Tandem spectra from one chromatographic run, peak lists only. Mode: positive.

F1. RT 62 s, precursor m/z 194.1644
194.162 (64), 178.140 (4), 177.139 (100), 175.122 (7), 154.073 (3), 149.106 (28), 132.071 (6), 131.084 (4), 122.092 (4), 121.082 (9), 94.062 (6), 80.885 (6), 80.039 (6), 78.000 (5)

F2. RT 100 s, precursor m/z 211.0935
197.065 (25), 196.063 (65), 184.090 (20), 183.089 (98), 181.076 (14), 168.069 (100), 155.151 (15), 154.073 (15), 141.068 (17), 110.070 (27), 86.093 (19)

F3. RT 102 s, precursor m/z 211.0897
211.090 (63), 197.067 (9), 196.065 (43), 189.068 (10), 183.091 (31), 169.076 (19), 168.066 (100), 159.004 (10), 153.038 (12), 140.048 (11), 134.085 (9), 118.048 (10), 110.071 (16), 93.045 (8)

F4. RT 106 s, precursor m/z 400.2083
382.197 (18), 339.146 (15), 240.093 (14), 235.142 (42), 208.152 (16), 207.150 (100), 199.075 (9), 192.095 (12), 173.093 (8), 164.107 (23), 159.082 (10), 136.078 (15), 115.055 (8), 111.070 (12)

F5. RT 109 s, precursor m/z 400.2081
382.198 (21), 364.191 (8), 340.151 (6), 339.158 (19), 236.147 (7), 235.145 (24), 208.148 (7), 207.149 (100), 192.098 (6), 165.111 (9), 164.107 (37), 143.119 (6), 136.075 (13), 84.040 (6)

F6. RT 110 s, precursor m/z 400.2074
383.198 (9), 382.199 (12), 364.189 (5), 339.158 (9), 235.144 (22), 208.146 (10), 207.149 (100), 192.100 (7), 179.157 (5), 165.110 (10), 164.106 (26), 136.077 (10), 110.072 (5), 108.079 (11)

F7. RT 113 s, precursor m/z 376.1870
313.185 (27), 312.190 (82), 294.177 (22), 239.140 (100), 230.154 (13), 229.154 (41), 227.139 (11), 183.117 (15), 181.095 (27), 167.083 (11), 165.136 (10), 153.100 (52), 125.070 (18), 70.067 (18)

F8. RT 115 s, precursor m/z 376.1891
313.196 (12), 312.194 (100), 294.187 (17), 245.096 (15), 239.141 (62), 234.138 (14), 230.162 (11), 229.158 (61), 217.102 (13), 197.123 (11), 181.096 (20), 153.100 (42), 125.068 (26), 86.097 (15)

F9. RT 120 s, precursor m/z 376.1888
313.183 (24), 312.193 (100), 295.167 (32), 294.181 (34), 267.137 (22), 241.147 (21), 233.129 (33), 229.150 (49), 181.095 (22), 153.104 (43), 136.077 (42), 126.075 (27), 125.070 (27), 116.075 (25)

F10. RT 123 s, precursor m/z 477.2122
477.206 (36), 379.139 (17), 378.119 (67), 376.183 (21), 263.069 (16), 237.122 (34), 229.154 (100), 214.052 (51), 183.106 (18), 157.096 (44), 151.061 (35), 150.053 (34), 102.057 (17), 69.030 (18)

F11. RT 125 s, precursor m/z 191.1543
191.156 (100), 181.083 (2), 176.136 (2), 175.162 (3), 163.116 (3), 162.119 (8), 150.109 (5), 149.107 (18), 145.097 (3), 137.107 (7), 135.099 (5), 122.086 (4), 110.072 (3), 108.061 (3)

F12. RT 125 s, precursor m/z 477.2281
376.184 (10), 249.089 (16), 237.122 (19), 235.120 (10), 230.151 (12), 229.154 (100), 214.054 (34), 187.111 (12), 181.097 (12), 168.062 (21), 157.094 (13), 151.061 (19), 110.069 (10), 86.097 (12)

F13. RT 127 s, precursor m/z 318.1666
301.176 (18), 300.170 (100), 255.115 (26), 244.168 (21), 227.118 (43), 217.128 (12), 209.120 (10), 181.114 (10), 160.073 (15), 153.099 (16), 135.097 (10), 125.069 (14), 101.107 (12), 84.081 (17)

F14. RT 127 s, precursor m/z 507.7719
474.218 (19), 363.170 (34), 345.170 (30), 318.156 (17), 314.171 (36), 296.161 (13), 266.123 (38), 240.099 (11), 235.122 (13), 217.118 (100), 213.125 (23), 191.080 (28), 155.090 (25), 110.072 (23)

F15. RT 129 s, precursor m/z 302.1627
261.114 (16), 244.133 (34), 233.128 (100), 227.101 (20), 198.132 (12), 197.126 (31), 169.132 (80), 147.079 (28), 136.076 (36), 130.052 (24), 98.059 (15), 91.054 (14), 84.045 (27), 70.066 (39)

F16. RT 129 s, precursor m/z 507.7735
474.209 (25), 473.227 (22), 363.176 (29), 346.153 (23), 345.170 (21), 314.172 (88), 266.126 (43), 246.121 (25), 237.113 (27), 217.117 (100), 208.112 (19), 191.082 (42), 181.101 (33), 110.070 (25)

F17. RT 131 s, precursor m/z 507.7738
474.209 (39), 473.221 (30), 363.181 (52), 346.152 (34), 345.165 (33), 314.174 (85), 266.126 (48), 237.118 (27), 235.121 (21), 217.118 (100), 191.083 (17), 181.101 (25), 155.094 (29), 110.071 (42)

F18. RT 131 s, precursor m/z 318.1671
301.172 (12), 300.171 (100), 255.117 (17), 244.164 (32), 228.122 (14), 227.121 (35), 217.135 (12), 199.112 (12), 181.096 (13), 153.103 (12), 130.080 (13), 129.099 (10), 120.082 (12), 84.081 (9)

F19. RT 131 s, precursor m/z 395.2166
363.178 (23), 328.142 (20), 314.173 (21), 266.127 (80), 249.102 (59), 229.152 (19), 221.102 (41), 217.120 (49), 199.111 (22), 156.093 (25), 155.091 (71), 110.071 (100), 86.091 (22), 70.066 (27)

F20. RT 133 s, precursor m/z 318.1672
301.172 (24), 300.171 (100), 255.115 (13), 245.138 (15), 244.165 (44), 227.117 (44), 209.124 (13), 181.094 (15), 153.099 (19), 147.111 (17), 130.069 (11), 120.081 (15), 102.090 (22), 84.081 (16)

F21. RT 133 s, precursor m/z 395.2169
393.206 (21), 345.167 (23), 328.137 (26), 266.128 (87), 249.102 (40), 235.114 (26), 218.137 (21), 217.121 (54), 199.104 (32), 183.147 (23), 181.091 (28), 155.093 (100), 110.071 (70), 70.066 (42)

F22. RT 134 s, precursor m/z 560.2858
477.189 (14), 473.437 (14), 391.858 (12), 263.137 (20), 262.102 (12), 246.121 (22), 245.112 (67), 231.096 (79), 218.124 (27), 217.118 (100), 203.098 (27), 195.075 (10), 169.096 (31), 168.062 (12)

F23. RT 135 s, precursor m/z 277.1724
264.210 (19), 244.132 (32), 227.108 (20), 211.145 (85), 197.124 (17), 194.118 (22), 183.148 (100), 169.138 (44), 147.076 (18), 137.069 (36), 130.046 (22), 98.058 (21), 86.098 (33), 70.064 (35)

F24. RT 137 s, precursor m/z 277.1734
264.207 (18), 244.130 (21), 227.099 (17), 211.143 (55), 197.135 (13), 183.149 (100), 169.131 (44), 147.074 (34), 130.051 (25), 115.086 (12), 86.094 (20), 85.042 (12), 84.044 (23), 70.065 (60)

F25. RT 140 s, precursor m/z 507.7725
474.221 (23), 363.173 (23), 346.150 (24), 345.157 (25), 337.188 (19), 328.679 (16), 314.167 (51), 266.124 (32), 246.118 (28), 235.126 (14), 227.107 (16), 217.116 (100), 155.095 (19), 110.071 (20)

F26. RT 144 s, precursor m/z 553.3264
344.205 (16), 343.194 (23), 325.189 (15), 309.153 (35), 245.121 (30), 244.132 (44), 230.120 (28), 229.155 (100), 212.107 (20), 211.146 (47), 184.112 (22), 183.151 (44), 167.078 (15), 86.092 (28)

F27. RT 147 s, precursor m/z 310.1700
245.166 (15), 244.166 (100), 227.142 (11), 226.155 (13), 217.132 (54), 153.101 (12), 147.114 (85), 131.106 (14), 130.084 (18), 120.081 (30), 105.054 (10), 104.054 (15), 84.074 (14), 70.067 (21)

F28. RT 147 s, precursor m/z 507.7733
474.210 (29), 363.180 (45), 346.157 (16), 345.168 (25), 328.163 (17), 314.171 (67), 272.138 (16), 266.126 (40), 246.114 (25), 237.118 (20), 217.118 (100), 120.079 (30), 110.073 (41), 70.063 (21)

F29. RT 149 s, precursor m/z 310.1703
245.167 (16), 244.167 (94), 227.145 (13), 226.155 (30), 218.138 (13), 217.133 (60), 209.128 (18), 148.109 (13), 147.112 (100), 130.085 (13), 120.081 (22), 104.051 (29), 84.080 (26), 70.064 (32)

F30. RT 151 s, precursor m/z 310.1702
300.171 (7), 245.160 (14), 244.167 (100), 227.138 (6), 226.159 (10), 217.133 (62), 153.103 (6), 147.111 (33), 130.083 (13), 129.102 (8), 120.082 (20), 104.052 (16), 84.078 (15), 70.063 (20)

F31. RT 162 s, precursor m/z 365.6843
316.238 (8), 244.166 (100), 226.159 (14), 217.137 (32), 209.127 (14), 195.073 (19), 187.110 (8), 168.081 (10), 167.079 (67), 147.106 (12), 130.079 (7), 129.099 (20), 84.073 (7), 70.067 (14)

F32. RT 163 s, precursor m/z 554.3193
439.195 (19), 348.139 (17), 344.175 (9), 327.209 (29), 326.207 (97), 324.131 (12), 247.111 (9), 230.145 (13), 229.153 (100), 217.128 (13), 211.141 (11), 201.128 (14), 195.107 (9), 183.147 (11)

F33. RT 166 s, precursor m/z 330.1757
298.153 (88), 270.161 (72), 245.135 (18), 229.110 (16), 227.103 (22), 217.134 (35), 199.113 (37), 169.095 (100), 152.092 (24), 142.104 (16), 141.104 (23), 120.081 (55), 118.083 (20), 70.063 (16)

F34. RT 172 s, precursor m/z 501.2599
337.226 (30), 301.192 (16), 261.122 (13), 252.135 (16), 245.128 (17), 233.131 (17), 231.117 (10), 230.114 (100), 217.132 (19), 213.088 (33), 183.149 (42), 155.080 (38), 136.075 (18), 70.062 (11)

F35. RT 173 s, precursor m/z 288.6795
286.169 (9), 251.147 (11), 244.933 (9), 224.158 (40), 223.156 (53), 178.135 (41), 164.114 (9), 159.114 (11), 138.056 (9), 117.069 (10), 116.070 (24), 110.071 (100), 95.060 (19), 86.097 (10)

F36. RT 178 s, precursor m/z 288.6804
282.815 (9), 251.145 (23), 224.161 (9), 223.156 (64), 207.135 (12), 206.126 (9), 183.155 (10), 178.131 (30), 159.009 (8), 138.062 (9), 116.068 (25), 110.071 (100), 95.061 (12), 93.045 (12)

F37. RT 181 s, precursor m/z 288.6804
277.120 (5), 251.146 (18), 223.157 (29), 206.133 (5), 189.068 (5), 178.134 (37), 162.046 (7), 161.098 (5), 138.072 (6), 116.070 (20), 110.071 (100), 98.054 (6), 95.059 (11), 70.063 (8)

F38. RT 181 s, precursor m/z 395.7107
290.151 (14), 266.173 (12), 261.120 (12), 245.130 (18), 233.130 (21), 229.155 (27), 217.131 (100), 183.147 (15), 169.127 (12), 166.096 (14), 156.088 (12), 155.080 (14), 136.076 (31), 70.067 (11)

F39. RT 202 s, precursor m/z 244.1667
244.168 (100), 242.153 (9), 237.174 (5), 213.930 (6), 184.071 (21), 175.061 (15), 173.080 (8), 172.076 (20), 160.985 (6), 160.069 (5), 159.067 (86), 158.063 (7), 131.069 (4), 129.070 (6)

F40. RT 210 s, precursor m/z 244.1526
198.086 (9), 197.078 (13), 186.087 (9), 185.084 (9), 184.076 (19), 176.068 (17), 175.066 (13), 174.051 (19), 172.076 (24), 162.056 (9), 160.071 (13), 159.067 (100), 158.058 (14), 146.062 (10)

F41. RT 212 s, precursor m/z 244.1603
242.152 (26), 198.117 (9), 186.084 (13), 184.079 (19), 183.067 (8), 175.060 (13), 174.058 (11), 173.080 (8), 172.074 (27), 160.074 (25), 159.067 (100), 158.059 (20), 146.062 (14), 131.069 (8)

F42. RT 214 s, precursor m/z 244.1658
244.168 (100), 242.155 (4), 186.061 (7), 185.083 (14), 184.079 (20), 175.066 (6), 173.079 (5), 172.076 (22), 160.067 (14), 159.067 (68), 158.057 (5), 156.081 (4), 146.058 (6), 120.044 (4)

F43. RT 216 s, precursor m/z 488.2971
488.291 (100), 470.289 (20), 430.796 (13), 413.273 (9), 411.710 (9), 391.693 (12), 379.067 (11), 340.172 (11), 337.245 (12), 316.136 (14), 249.190 (12), 241.166 (10), 217.007 (12), 187.101 (12)

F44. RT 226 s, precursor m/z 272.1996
272.200 (100), 270.183 (81), 242.140 (8), 198.089 (7), 185.080 (24), 184.076 (47), 176.074 (7), 175.055 (18), 173.088 (12), 172.073 (45), 168.077 (7), 160.071 (8), 159.067 (70), 148.064 (8)

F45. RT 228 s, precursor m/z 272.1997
272.202 (100), 270.185 (41), 212.102 (5), 198.095 (7), 189.937 (5), 185.970 (5), 185.078 (17), 184.077 (19), 176.066 (5), 173.085 (9), 172.075 (24), 162.054 (8), 160.072 (7), 159.068 (50)

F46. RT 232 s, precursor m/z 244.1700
244.170 (100), 242.153 (9), 188.070 (3), 186.085 (4), 185.079 (7), 184.076 (14), 175.064 (9), 173.080 (5), 172.072 (15), 160.073 (8), 159.068 (39), 158.063 (3), 146.060 (3), 144.043 (3)

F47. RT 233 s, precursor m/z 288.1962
288.197 (57), 286.177 (53), 271.184 (29), 270.185 (100), 268.172 (10), 185.084 (16), 184.075 (35), 183.059 (11), 175.059 (13), 173.081 (10), 172.072 (43), 160.069 (14), 159.067 (49), 158.054 (24)

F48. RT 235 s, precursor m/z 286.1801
286.176 (100), 284.154 (11), 270.180 (24), 256.151 (11), 198.090 (35), 188.074 (15), 186.079 (27), 185.083 (11), 184.077 (24), 183.062 (19), 175.064 (10), 162.060 (20), 159.068 (78), 147.065 (14)

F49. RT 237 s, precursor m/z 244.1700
244.170 (100), 242.154 (22), 198.089 (3), 186.087 (6), 185.081 (21), 184.075 (30), 173.080 (6), 172.074 (27), 168.082 (7), 160.069 (9), 159.067 (75), 158.062 (3), 146.056 (2), 130.066 (4)

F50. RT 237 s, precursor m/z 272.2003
272.201 (100), 270.186 (61), 198.092 (8), 186.093 (6), 185.081 (35), 184.074 (46), 175.060 (12), 173.080 (8), 172.076 (27), 162.054 (3), 160.075 (9), 159.068 (44), 158.057 (3), 147.068 (4)

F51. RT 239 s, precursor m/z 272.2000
272.201 (100), 270.186 (30), 186.088 (10), 185.081 (14), 184.074 (19), 183.056 (2), 174.084 (2), 173.083 (4), 172.075 (23), 168.076 (3), 162.053 (2), 160.073 (3), 159.069 (36), 158.056 (3)

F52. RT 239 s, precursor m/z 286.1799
286.182 (96), 270.184 (16), 240.138 (14), 212.106 (21), 198.090 (58), 188.073 (24), 184.076 (65), 183.064 (23), 175.060 (46), 162.055 (17), 160.073 (32), 159.067 (100), 158.057 (30), 146.060 (33)

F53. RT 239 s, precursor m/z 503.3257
391.177 (2), 261.164 (5), 260.164 (32), 258.147 (6), 246.181 (2), 245.175 (23), 244.168 (100), 244.022 (3), 242.158 (4), 241.226 (3), 240.227 (3), 172.071 (5), 166.055 (3), 159.068 (8)

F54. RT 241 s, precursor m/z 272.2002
272.201 (100), 270.188 (37), 198.093 (3), 188.069 (3), 186.088 (7), 185.084 (12), 184.075 (21), 175.063 (3), 173.075 (5), 172.074 (32), 168.084 (3), 160.069 (7), 159.068 (43), 158.060 (5)

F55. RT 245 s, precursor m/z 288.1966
288.197 (100), 286.182 (22), 198.090 (10), 188.070 (10), 186.089 (9), 184.075 (12), 176.064 (6), 175.062 (30), 172.077 (14), 162.055 (14), 160.071 (7), 159.069 (26), 147.067 (6), 146.057 (6)

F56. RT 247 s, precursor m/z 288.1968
288.197 (100), 286.182 (41), 198.090 (14), 188.072 (9), 186.087 (10), 184.074 (17), 183.067 (8), 175.067 (15), 172.077 (14), 162.055 (14), 160.069 (8), 159.068 (47), 158.061 (8), 146.062 (7)

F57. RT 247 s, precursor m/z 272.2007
272.202 (100), 270.188 (36), 198.088 (7), 186.088 (7), 185.084 (13), 184.077 (20), 175.062 (8), 173.078 (7), 172.077 (20), 168.080 (4), 162.055 (6), 160.075 (7), 159.067 (53), 158.061 (6)

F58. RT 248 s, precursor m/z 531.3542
528.313 (7), 347.417 (10), 285.200 (9), 274.176 (18), 273.210 (16), 272.200 (88), 271.193 (18), 270.186 (100), 261.166 (8), 260.163 (76), 258.175 (8), 256.151 (6), 229.155 (8), 84.075 (7)

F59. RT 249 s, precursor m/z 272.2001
272.202 (100), 270.187 (54), 199.097 (3), 198.090 (6), 188.070 (3), 186.093 (10), 185.083 (25), 184.075 (31), 175.063 (7), 173.082 (5), 172.076 (23), 168.082 (3), 160.071 (8), 159.068 (58)

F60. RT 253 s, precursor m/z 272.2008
272.203 (100), 270.187 (46), 199.094 (2), 198.092 (4), 186.090 (6), 185.082 (14), 184.075 (26), 175.065 (4), 173.081 (5), 172.076 (17), 168.080 (5), 162.054 (3), 160.073 (5), 159.067 (51)

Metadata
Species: Pseudomonas aeruginosa
Instrument: microTOF LC
Study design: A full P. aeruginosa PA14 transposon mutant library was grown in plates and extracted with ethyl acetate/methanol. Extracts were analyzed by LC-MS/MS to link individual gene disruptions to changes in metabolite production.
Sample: extract: ethyl acetate/methanol; strain: PA14; genotype: transposon insertion mutant from library
Project: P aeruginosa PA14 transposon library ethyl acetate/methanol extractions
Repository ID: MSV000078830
